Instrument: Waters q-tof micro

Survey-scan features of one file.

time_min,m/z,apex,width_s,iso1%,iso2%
4.86,850.631,9.2e3,3,53,16
4.86,798.542,8.4e3,6,-,-
4.86,730.567,3.9e3,2,-,-
4.86,806.582,2.0e3,3,-,-
4.86,849.621,2.0e3,1,-,-
4.86,877.574,1.9e3,3,-,-
4.86,701.533,1.6e3,2,-,-
4.86,585.528,1.6e3,2,-,-
4.86,364.260,1.6e3,5,-,-
4.86,902.583,1.5e3,1,66,-
4.86,576.472,1.5e3,2,-,-
4.87,730.551,3.0e3,4,-,-
4.87,748.516,2.0e3,2,62,-
4.87,888.651,7.3e3,4,60,19
4.87,787.117,1.5e3,2,-,-
4.87,842.569,1.4e3,2,-,-
4.87,773.590,5.9e3,5,-,-
4.87,846.638,3.4e3,2,-,-
4.87,785.570,2.3e3,1,-,-
4.87,762.511,1.5e3,3,-,-
4.88,766.548,1.2e4,3,-,-
4.88,791.564,1.2e4,2,-,-
4.88,838.557,3.4e3,4,46,-
4.88,626.518,1.7e3,2,-,-
4.88,655.562,1.7e3,1,-,-
4.88,632.566,1.4e3,1,-,-
4.88,847.646,2.1e3,2,-,-
4.88,751.572,2.1e3,2,-,-
4.88,836.539,1.6e3,4,-,-
4.89,806.570,2.2e3,5,-,-
4.89,760.507,2.3e3,5,-,-
4.89,793.551,2.2e3,3,-,-
4.90,777.553,1.8e3,1,-,-
4.90,832.527,1.7e3,2,-,-
4.90,787.525,1.9e3,3,-,-
4.91,551.505,4.0e3,3,-,-
4.91,813.535,1.6e3,3,-,-
4.91,786.524,1.7e3,3,-,-
4.91,769.001,5.3e3,1,-,-
4.91,630.554,1.4e3,3,-,-
